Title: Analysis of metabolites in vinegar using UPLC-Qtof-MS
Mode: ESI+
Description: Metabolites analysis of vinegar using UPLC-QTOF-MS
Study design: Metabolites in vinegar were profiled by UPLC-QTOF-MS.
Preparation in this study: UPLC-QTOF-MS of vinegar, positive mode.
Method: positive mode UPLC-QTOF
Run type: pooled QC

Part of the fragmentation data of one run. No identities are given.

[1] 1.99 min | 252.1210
59.0486/6.6;101.0630/2.9;136.0655/25.0;145.0773/13.8;196.0625/100.0;206.1565/8.2;224.0932/17.1

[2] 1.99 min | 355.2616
145.0988/65.1;149.1309/19.8;159.1145/18.5;161.1326/17.6;199.1462/27.2;209.1293/17.8;213.1644/34.3;215.1780/17.5;227.1785/25.0;241.1606/16.8;255.2106/30.8;261.1861/14.3;309.2599/100.0;337.2523/38.2

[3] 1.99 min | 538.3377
147.0642/34.4;223.0827/20.5;281.0455/29.2;281.0577/59.3;282.0545/53.4;283.0505/100.0;328.9610/20.4;341.0193/17.3;343.0175/37.0;357.0688/21.2;416.0345/22.9;417.0357/76.4;505.0981/23.8;505.1236/22.4

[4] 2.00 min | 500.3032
57.0678/3.3;109.0596/11.3;128.0711/4.9;171.1377/2.8;233.1468/16.5;326.3039/23.4;339.2699/29.8;342.1686/4.0;411.2947/17.5;429.3273/8.9;464.2912/100.0;464.3464/23.3;464.3797/9.3

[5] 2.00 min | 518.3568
128.0472/2.0;128.0819/20.9;336.0607/100.0;465.2884/3.9;512.0945/28.6;518.3528/6.2

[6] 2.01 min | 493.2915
105.0701/12.7;107.0838/8.2;159.1183/15.6;193.1196/12.3;195.1426/9.9;199.1481/7.5;227.1726/8.0;237.1658/10.9;250.1724/11.2;259.1628/11.4;339.2917/34.2;355.2642/100.0;373.2691/10.2;475.2876/7.7

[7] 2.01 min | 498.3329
71.0841/4.0;81.0458/9.0;107.9641/5.5;107.9697/9.8;108.0550/100.0;133.0854/9.5;339.2732/8.7;339.2991/8.7;409.2899/19.0;413.2684/43.0;421.1776/4.8;435.2350/7.4;435.2535/28.2;498.3376/14.4

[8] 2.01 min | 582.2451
108.0571/13.3;413.2645/7.2;413.2788/5.4;511.4048/4.0;582.2462/100.0

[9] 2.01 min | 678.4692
184.0740/77.9;287.0845/4.2;582.2128/8.9;582.2458/11.9;582.2588/20.9;678.4734/100.0

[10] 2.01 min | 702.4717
89.0577/3.8;184.0727/43.9;561.4713/2.1;561.4979/2.1;561.5257/21.1;678.4617/27.8;702.4800/100.0

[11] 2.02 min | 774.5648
184.0737/24.0;756.5624/100.0

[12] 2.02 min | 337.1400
91.0548/17.3;109.0968/19.0;135.1157/17.6;154.0863/73.2;182.0824/100.0;199.0904/21.3;209.1367/17.5;227.1440/18.2;240.2674/46.9;249.1661/19.1;255.1696/24.2;319.2420/48.7;332.3131/16.5;332.3301/74.5

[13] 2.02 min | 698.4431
184.0731/30.9;221.0832/5.8;369.1222/1.9;698.4482/100.0

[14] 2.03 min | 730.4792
184.0738/100.0;575.5111/6.1;589.5328/16.8;704.4593/3.9;704.4881/22.3;730.4684/8.8

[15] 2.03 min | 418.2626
89.0573/28.3;101.0589/13.1;133.0858/33.1;145.0847/25.1;189.1137/14.3;195.1269/7.3;205.1201/3.7;281.1265/17.5;368.4137/20.0;368.4289/100.0

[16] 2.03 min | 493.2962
89.0561/7.3;109.0655/13.5;109.1000/10.8;155.0140/32.2;266.1771/8.4;339.2888/100.0;418.3911/21.2;457.2966/27.6

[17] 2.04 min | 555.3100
183.0423/38.9;235.1116/2.8;337.2664/13.2;366.2827/10.3;384.2879/17.6;412.2821/54.7;412.3031/7.3;457.2410/15.4;502.3506/20.1;519.2800/32.8;537.2974/100.0

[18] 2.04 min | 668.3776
104.1024/0.8;184.0701/14.1;412.2896/7.8;537.2990/10.7;650.3865/2.0;668.3828/100.0

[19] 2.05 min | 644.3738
89.0592/7.0;104.1031/6.3;133.0842/17.7;177.1113/20.4;184.0746/30.8;265.1638/12.0;309.1821/4.3;353.1981/17.3;361.2797/2.3;441.2752/11.6;547.3311/5.7;591.3550/100.0;608.3748/45.4

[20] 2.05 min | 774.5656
184.0732/31.4;756.5609/100.0;774.5762/77.3

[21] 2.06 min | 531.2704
104.9988/2.3;194.9982/15.9;337.2847/12.6;377.2668/4.4;531.2722/100.0

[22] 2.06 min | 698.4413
184.0747/100.0;221.0880/8.5;639.3531/6.4;690.4249/10.0;690.4727/56.8;690.4957/33.4;690.5449/6.7

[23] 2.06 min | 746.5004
184.0729/100.0;185.0756/5.7;605.5428/10.9;605.5745/2.5;698.4421/4.1;728.5145/3.0;744.2905/2.4;746.5054/13.4

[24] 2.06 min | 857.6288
184.0727/100.0;185.0762/11.5;746.4480/6.4;746.5748/74.2;839.5666/6.3;839.5925/3.4

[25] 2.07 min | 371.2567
57.0667/17.1;71.0485/10.9;73.0480/8.3;101.0587/22.7;111.0438/54.3;119.0859/14.1;129.0546/69.6;211.1548/9.4;229.1587/29.3;266.9958/26.3;277.2086/10.7;297.2164/5.6;325.2553/23.3;353.2487/100.0

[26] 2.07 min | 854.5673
184.0742/12.0;429.0926/1.2;759.5383/1.9;795.5032/1.9;800.5888/8.4;818.4843/1.1;818.5410/1.5;818.6053/37.2;836.5545/1.3;854.5766/100.0

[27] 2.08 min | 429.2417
95.0811/6.1;133.0845/14.4;147.1219/15.1;165.0874/100.0;197.1228/8.7;249.1870/9.8;270.1086/40.9;283.1073/31.4;411.3357/37.9

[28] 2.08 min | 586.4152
103.0386/4.2;133.0869/14.2;183.0377/27.8;297.2043/21.3;337.2626/37.7;383.2267/16.1;412.3065/33.4;537.2805/19.0;537.3109/100.0;586.4183/49.8

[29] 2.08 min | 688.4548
89.0591/9.3;131.0743/2.5;133.0865/17.7;177.1123/25.5;184.0776/33.5;265.1675/5.4;309.1937/2.9;431.0855/2.3;432.1056/9.1;591.3328/5.3;591.3664/100.0;608.3743/32.4;608.3956/20.3;688.4631/51.8

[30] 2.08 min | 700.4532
86.0947/1.7;184.0709/27.2;337.2732/9.2;339.2846/2.0;364.2668/2.7;370.1322/0.7;371.1145/1.0;517.3917/4.9;559.5084/5.5;641.3870/14.5;688.2025/1.9;700.4548/100.0
